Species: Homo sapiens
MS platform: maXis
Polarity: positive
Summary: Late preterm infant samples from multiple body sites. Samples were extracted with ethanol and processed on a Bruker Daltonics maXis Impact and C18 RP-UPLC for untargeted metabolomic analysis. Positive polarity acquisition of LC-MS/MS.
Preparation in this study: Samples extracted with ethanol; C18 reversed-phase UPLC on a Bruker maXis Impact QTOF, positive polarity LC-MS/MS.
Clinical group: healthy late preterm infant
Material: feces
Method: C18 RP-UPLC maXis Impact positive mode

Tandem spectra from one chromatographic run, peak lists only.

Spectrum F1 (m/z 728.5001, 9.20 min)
117.0915 (3); 175.1348 (2); 389.2528 (3); 447.2942 (4); 505.3344 (4); 563.3761 (3)
621.4186 (3); 679.4630 (3); 724.9666 (4); 725.4991 (9); 725.8347 (8); 726.1670 (7)
726.5071 (5); 728.4998 (100)

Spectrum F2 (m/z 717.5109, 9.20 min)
115.0747 (28); 117.0912 (100); 157.1038 (39); 175.1340 (64); 186.1236 (40); 233.1739 (43)
313.1999 (34); 331.2094 (33); 389.2524 (72); 447.2918 (80); 505.3326 (72); 563.3768 (54)
621.4188 (53); 679.4622 (33)

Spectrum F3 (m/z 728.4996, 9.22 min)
117.0907 (4); 157.1030 (2); 175.1330 (3); 186.1252 (2); 389.2519 (3); 447.2933 (4)
505.3351 (4); 563.3787 (2); 621.4203 (2); 725.4982 (6); 725.8323 (7); 726.1675 (5)
726.4989 (3); 728.4994 (100)

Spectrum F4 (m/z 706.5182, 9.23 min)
87.0448 (22); 99.0816 (18); 108.0859 (29); 115.0746 (14); 117.0905 (40); 137.1061 (14)
157.1215 (21); 175.1327 (35); 184.0741 (23); 233.1747 (20); 365.1364 (100); 366.1386 (18)
702.9622 (12); 703.4597 (9)

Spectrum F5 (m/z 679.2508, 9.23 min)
337.1048 (55); 338.1072 (9); 365.1356 (100); 366.1399 (22); 367.1401 (3)

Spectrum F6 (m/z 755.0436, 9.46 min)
115.0748 (42); 117.0909 (85); 157.1031 (42); 175.1324 (58); 184.0727 (47); 186.1242 (62)
233.1735 (65); 389.2528 (82); 447.2922 (100); 505.3339 (89); 563.3751 (75); 621.4147 (57)
679.4574 (60); 737.5029 (45)

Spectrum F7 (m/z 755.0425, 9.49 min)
115.0757 (43); 117.0915 (77); 157.1027 (39); 175.1327 (69); 184.0734 (60); 186.1254 (43)
389.2512 (47); 447.2914 (100); 505.3382 (64); 563.3770 (45); 621.4184 (42); 679.4618 (38)
680.4632 (27); 737.5001 (33)

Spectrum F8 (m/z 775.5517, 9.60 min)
115.0757 (33); 117.0902 (83); 157.1045 (34); 157.1213 (42); 175.1331 (100); 186.1247 (46)
233.1741 (57); 389.2504 (71); 447.2955 (74); 505.3350 (65); 563.3750 (60); 621.4189 (63)
679.4600 (43); 737.5009 (36)

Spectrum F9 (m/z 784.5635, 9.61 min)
117.0906 (77); 157.1209 (35); 175.1341 (71); 184.0728 (55); 186.1256 (48); 215.1448 (42)
233.1746 (47); 389.2516 (99); 447.2950 (100); 505.3333 (93); 563.3760 (81); 621.4202 (67)
679.4593 (67); 737.5001 (40)

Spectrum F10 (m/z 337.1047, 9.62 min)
335.1839 (8); 337.1046 (100)

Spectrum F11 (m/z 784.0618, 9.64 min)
117.0914 (82); 157.1034 (43); 175.1320 (58); 184.0738 (36); 186.1237 (38); 233.1744 (45)
389.2506 (80); 447.2937 (75); 505.3355 (100); 563.3752 (96); 621.4201 (68); 679.4594 (57)
680.4597 (32); 737.5044 (51)

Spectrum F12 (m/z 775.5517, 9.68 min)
115.0755 (60); 117.0902 (100); 157.1058 (33); 157.1211 (33); 175.1329 (67); 186.1239 (37)
233.1753 (40); 389.2514 (59); 447.2956 (61); 505.3336 (71); 563.3765 (61); 621.4186 (47)
679.4630 (46); 737.5007 (31)

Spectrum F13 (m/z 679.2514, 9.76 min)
337.1044 (44); 338.1092 (11); 365.1366 (100); 366.1388 (20); 367.1412 (3)

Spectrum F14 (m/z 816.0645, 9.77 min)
117.0906 (4); 157.1041 (2); 175.1329 (5); 186.1243 (3); 389.2528 (2); 447.2884 (6)
505.3377 (6); 563.3765 (4); 621.4222 (5); 652.5846 (3); 679.4659 (3); 737.5093 (2)
814.5633 (4); 816.0643 (100)

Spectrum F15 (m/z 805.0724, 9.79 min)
117.0914 (100); 157.1059 (30); 157.1219 (41); 175.1321 (59); 233.1743 (54); 331.2090 (26)
389.2530 (70); 447.2938 (91); 505.3367 (59); 563.3763 (52); 621.4185 (74); 679.4617 (49)
737.5015 (47); 795.5425 (37)

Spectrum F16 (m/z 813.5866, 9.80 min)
117.0917 (73); 157.1076 (40); 157.1178 (39); 175.1335 (62); 186.1245 (68); 233.1742 (53)
389.2513 (75); 447.2911 (100); 505.3352 (89); 563.3775 (59); 621.4171 (59); 679.4593 (57)
737.5038 (61); 795.5450 (29)

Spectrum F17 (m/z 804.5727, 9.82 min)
115.0755 (48); 117.0909 (88); 157.1044 (43); 157.1219 (42); 175.1320 (85); 186.1236 (41)
233.1734 (48); 389.2505 (73); 447.2937 (100); 505.3321 (76); 563.3723 (60); 621.4199 (72)
679.4609 (71); 737.5056 (53)

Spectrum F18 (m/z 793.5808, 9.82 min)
87.0444 (34); 99.0806 (29); 108.0864 (56); 115.0750 (39); 117.0910 (89); 137.1068 (46)
157.1221 (36); 166.1268 (24); 175.1333 (100); 176.1359 (10); 233.1749 (44); 291.2171 (18)
309.2295 (10); 367.2654 (10)

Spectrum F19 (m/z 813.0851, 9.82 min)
117.0909 (100); 157.1206 (38); 175.1337 (94); 186.1239 (41); 215.1455 (38); 233.1744 (60)
389.2522 (93); 447.2932 (95); 505.3351 (93); 563.3766 (87); 621.4209 (80); 679.4586 (69)
737.5025 (62); 795.5429 (44)

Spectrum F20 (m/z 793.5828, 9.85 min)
87.0441 (25); 99.0803 (35); 108.0860 (79); 115.0750 (51); 117.0912 (100); 137.1071 (44)
157.1224 (47); 159.1385 (9); 166.1290 (15); 175.1328 (88); 204.1541 (10); 233.1743 (38)
291.2184 (13); 367.2708 (20)

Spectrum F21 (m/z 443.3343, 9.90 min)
179.0700 (4); 259.0380 (7); 315.0958 (9); 389.1672 (8); 441.3204 (4); 443.3347 (100)

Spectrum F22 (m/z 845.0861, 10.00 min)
117.0907 (6); 157.1230 (4); 175.1344 (4); 186.1242 (3); 389.2513 (6); 447.2949 (6)
505.3358 (5); 563.3743 (6); 621.4130 (4); 622.4213 (3); 679.4602 (6); 737.5023 (5)
843.5760 (7); 845.0847 (100)

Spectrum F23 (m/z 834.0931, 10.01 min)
99.0807 (30); 117.0919 (100); 157.1047 (32); 157.1214 (31); 175.1330 (69); 186.1241 (45)
233.1739 (47); 389.2495 (76); 447.2935 (64); 505.3367 (75); 563.3769 (65); 621.4175 (72)
679.4603 (53); 737.5051 (53)

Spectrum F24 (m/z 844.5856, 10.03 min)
117.0911 (4); 157.1045 (4); 175.1329 (4); 186.1241 (5); 233.1741 (3); 389.2508 (4)
447.2916 (6); 505.3354 (5); 563.3753 (6); 621.4201 (6); 679.4642 (5); 737.5001 (4)
795.5438 (3); 844.5832 (100)

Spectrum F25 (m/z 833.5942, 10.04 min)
115.0753 (36); 117.0914 (100); 157.1048 (32); 157.1208 (38); 175.1333 (94); 186.1245 (35)
233.1758 (47); 389.2519 (68); 447.2950 (61); 505.3342 (54); 563.3756 (73); 621.4175 (71)
679.4579 (50); 737.4984 (42)

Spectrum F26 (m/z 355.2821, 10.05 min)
102.0930 (14); 116.1081 (10); 355.2827 (100)

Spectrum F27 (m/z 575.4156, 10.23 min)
87.0439 (17); 99.0818 (16); 108.0861 (27); 115.0760 (21); 117.0912 (32); 157.1216 (13)
166.1275 (13); 175.1333 (27); 233.1749 (14); 337.1028 (15); 389.2510 (16); 447.2892 (21)
505.3340 (19); 575.4160 (100)

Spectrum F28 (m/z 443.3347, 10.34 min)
177.0281 (3); 179.0709 (4); 315.0997 (5); 333.1078 (6); 389.1720 (11); 441.3147 (3)
443.3348 (100)

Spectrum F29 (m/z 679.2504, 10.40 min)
243.0975 (2); 337.1042 (49); 338.1073 (10); 365.0240 (2); 365.1357 (100); 366.1393 (23)
367.1434 (4); 677.4417 (2); 677.4998 (2)

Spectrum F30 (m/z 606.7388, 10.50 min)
155.0776 (50); 174.0717 (80); 175.0706 (71); 203.0937 (100); 204.0911 (62); 232.1119 (80)
233.1118 (45); 249.0631 (38); 261.1341 (66); 262.1372 (31); 307.1039 (37); 319.1881 (56)
365.1495 (31); 389.2530 (37)

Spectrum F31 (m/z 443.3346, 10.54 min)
259.0364 (7); 315.0941 (9); 333.1086 (8); 389.1688 (6); 441.3164 (4); 443.3345 (100)

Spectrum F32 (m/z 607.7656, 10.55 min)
117.0916 (40); 155.0787 (53); 174.0713 (100); 175.0711 (37); 203.0945 (82); 204.0931 (47)
232.1125 (79); 249.0638 (52); 261.1366 (50); 262.1328 (42); 389.2512 (45); 409.2655 (67)
447.2972 (59); 505.3294 (34)

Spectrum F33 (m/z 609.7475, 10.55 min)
117.0901 (7); 155.0775 (10); 174.0721 (17); 175.0709 (10); 203.0912 (10); 204.0913 (9)
232.1130 (7); 249.0607 (10); 371.2437 (8); 447.2864 (7); 481.2306 (7); 505.3322 (10)
563.3724 (10); 609.7494 (100)

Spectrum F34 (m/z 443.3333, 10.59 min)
259.0344 (3); 315.1017 (6); 389.1652 (4); 441.3170 (5); 443.3341 (100)

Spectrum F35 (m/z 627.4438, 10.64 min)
117.0912 (25); 157.1225 (24); 232.1148 (21); 317.1697 (18); 389.2492 (29); 447.2922 (24)
467.3096 (22); 503.3188 (18); 505.3351 (28); 563.3804 (25); 621.4178 (20); 624.0297 (100)
625.0349 (24); 625.5019 (62)

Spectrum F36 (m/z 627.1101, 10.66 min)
117.0914 (40); 174.0712 (19); 203.0935 (25); 232.1134 (30); 261.1398 (20); 317.1745 (31)
389.2501 (22); 438.2973 (21); 447.2940 (25); 467.3055 (20); 563.3739 (35); 621.4146 (25)
624.0308 (100); 625.5088 (24)

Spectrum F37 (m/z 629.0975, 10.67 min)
117.0902 (8); 174.0720 (6); 175.1327 (6); 203.0923 (6); 261.1347 (8); 317.1713 (9)
380.2470 (7); 389.2545 (7); 447.2912 (8); 467.3070 (6); 505.3373 (8); 563.3747 (12)
621.4214 (9); 629.0958 (100)

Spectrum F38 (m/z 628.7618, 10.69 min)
117.0911 (7); 174.0732 (6); 175.1336 (5); 203.0928 (9); 232.1135 (6); 389.2505 (8)
409.2656 (5); 438.2865 (5); 447.2895 (11); 467.3093 (7); 505.3330 (9); 563.3781 (7)
621.4192 (9); 628.7611 (100)

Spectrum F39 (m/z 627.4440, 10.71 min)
117.0910 (37); 155.0780 (41); 174.0720 (56); 203.0927 (46); 232.1145 (64); 389.2495 (61)
409.2653 (39); 438.2875 (35); 447.2905 (70); 467.3123 (35); 505.3332 (66); 563.3743 (44)
621.4180 (53); 624.0366 (100)

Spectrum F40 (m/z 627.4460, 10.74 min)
117.0918 (57); 174.0724 (72); 175.1324 (44); 203.0920 (65); 232.1142 (45); 261.1347 (43)
389.2520 (63); 409.2664 (43); 447.2921 (87); 467.3086 (53); 505.3350 (70); 563.3767 (64)
621.4169 (87); 624.0350 (100)

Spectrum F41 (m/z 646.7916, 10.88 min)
117.0905 (57); 155.0787 (40); 175.1346 (53); 203.0952 (37); 232.1149 (39); 337.1049 (100)
389.2535 (58); 438.2885 (46); 447.2928 (68); 467.3108 (36); 505.3377 (66); 563.3754 (66)
621.4193 (58); 622.4210 (35)

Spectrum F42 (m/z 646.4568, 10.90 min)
175.1339 (62); 232.1143 (58); 313.1994 (67); 337.1022 (56); 380.2438 (55); 389.2499 (100)
409.2676 (79); 438.2881 (100); 447.2928 (100); 467.3108 (79); 496.3332 (71); 505.3372 (85)
563.3798 (86); 621.4159 (96)

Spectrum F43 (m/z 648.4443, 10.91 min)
117.0906 (8); 174.0726 (6); 175.1335 (9); 337.1059 (28); 389.2504 (9); 409.2692 (10)
438.2897 (8); 447.2906 (14); 467.3105 (7); 505.3321 (11); 554.3746 (6); 563.3768 (11)
621.4157 (11); 648.4440 (100)

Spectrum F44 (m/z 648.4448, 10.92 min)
117.0920 (8); 175.1335 (6); 337.1041 (21); 380.2473 (6); 389.2497 (9); 409.2659 (8)
438.2897 (8); 447.2917 (14); 467.3088 (9); 496.3290 (5); 505.3348 (9); 563.3757 (10)
621.4211 (10); 648.4443 (100)

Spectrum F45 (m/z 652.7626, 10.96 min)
174.0710 (23); 203.0943 (24); 209.0332 (16); 232.1123 (22); 247.0484 (16); 249.0627 (22)
261.1336 (19); 337.1061 (100); 338.1078 (19); 365.1474 (18); 539.2705 (18); 621.4168 (15)
649.1135 (32); 649.4459 (26)

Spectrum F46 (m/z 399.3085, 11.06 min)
115.9641 (5); 163.0776 (3); 185.1106 (3); 396.4199 (32); 397.4231 (19); 399.3075 (100)

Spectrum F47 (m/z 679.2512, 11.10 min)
232.1097 (3); 337.1059 (40); 338.1036 (6); 365.1349 (100); 366.1395 (21)

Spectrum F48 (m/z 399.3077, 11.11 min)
79.0566 (3); 115.9633 (3); 338.1750 (3); 396.4201 (15); 397.2803 (3); 397.4240 (9)
399.3076 (100)

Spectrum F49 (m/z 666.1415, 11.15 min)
117.0902 (50); 175.1326 (43); 186.1231 (44); 233.1766 (46); 351.2270 (43); 389.2524 (100)
409.2658 (57); 438.2885 (57); 447.2913 (61); 467.3058 (43); 505.3338 (84); 563.3688 (64)
621.4163 (78); 622.4157 (42)

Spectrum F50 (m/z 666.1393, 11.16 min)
117.0920 (75); 175.1315 (59); 371.2422 (56); 380.2492 (40); 389.2512 (79); 409.2682 (52)
438.2874 (91); 438.7916 (47); 447.2939 (100); 467.3126 (53); 496.3290 (64); 505.3339 (85)
563.3769 (83); 621.4158 (83)

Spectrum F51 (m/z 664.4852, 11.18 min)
117.0915 (60); 175.1329 (61); 186.1246 (38); 313.1979 (37); 389.2511 (57); 409.2688 (55)
438.2890 (55); 438.7945 (43); 447.2938 (100); 467.3082 (48); 505.3348 (81); 525.3537 (38)
563.3757 (62); 621.4202 (65)

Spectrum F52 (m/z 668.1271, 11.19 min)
117.0919 (10); 175.1314 (8); 186.1255 (9); 380.2472 (10); 389.2523 (15); 409.2662 (16)
438.2872 (12); 447.2927 (17); 467.3097 (17); 496.3289 (10); 505.3352 (14); 563.3785 (12)
621.4183 (15); 668.1256 (100)

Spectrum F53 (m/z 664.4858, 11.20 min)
117.0907 (56); 175.1343 (39); 186.1231 (35); 351.2256 (34); 380.2455 (48); 389.2511 (61)
409.2687 (34); 438.2827 (44); 447.2944 (100); 467.3105 (40); 496.3290 (37); 505.3325 (61)
563.3801 (69); 621.4183 (71)

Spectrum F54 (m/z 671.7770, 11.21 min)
174.0705 (15); 203.0933 (15); 232.1110 (17); 249.0612 (12); 261.1353 (14); 307.1033 (11)
505.3351 (11); 563.3766 (15); 621.4202 (16); 667.7932 (14); 668.1246 (100); 668.4628 (77)
668.7961 (41); 669.1261 (19)

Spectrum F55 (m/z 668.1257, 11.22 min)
175.1330 (9); 380.2452 (12); 389.2502 (16); 409.2674 (15); 409.7699 (9); 438.2875 (16)
447.2932 (21); 467.3090 (16); 496.3294 (10); 505.3338 (14); 525.3520 (10); 563.3748 (16)
621.4205 (16); 668.1255 (100)

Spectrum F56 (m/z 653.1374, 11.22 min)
87.0440 (12); 99.0806 (17); 108.0855 (40); 115.0745 (15); 117.0916 (38); 137.1076 (21)
157.1217 (13); 166.1290 (13); 175.1335 (38); 233.1738 (17); 337.1045 (100); 338.1078 (22)
447.2894 (14); 563.3725 (14)

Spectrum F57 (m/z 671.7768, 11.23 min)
174.0730 (10); 175.0703 (10); 204.0917 (9); 209.0323 (11); 232.1134 (20); 307.1007 (9)
539.2672 (11); 597.3114 (10); 621.4196 (15); 667.7967 (9); 668.1244 (100); 668.4605 (85)
668.7939 (45); 669.1295 (13)

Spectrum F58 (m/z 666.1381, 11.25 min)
117.0912 (72); 175.1326 (69); 186.1246 (41); 233.1736 (39); 380.2484 (47); 389.2484 (90)
409.2675 (78); 438.2864 (76); 447.2936 (100); 467.3112 (55); 496.3339 (47); 505.3334 (81)
563.3754 (81); 621.4161 (74)

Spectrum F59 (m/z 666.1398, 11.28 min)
117.0910 (76); 175.1328 (47); 313.1999 (38); 380.2458 (53); 389.2512 (97); 409.2658 (45)
438.2878 (85); 447.2935 (100); 467.3069 (63); 496.3290 (41); 505.3344 (87); 563.3746 (87)
621.4189 (99); 622.4216 (39)

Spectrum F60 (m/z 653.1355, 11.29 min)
87.0440 (14); 108.0859 (35); 115.0762 (23); 117.0919 (50); 157.1211 (21); 166.1280 (22)
175.1328 (26); 233.1743 (13); 337.1034 (100); 338.1052 (18); 389.2474 (14); 447.2961 (17)
505.3397 (13); 563.3784 (13)
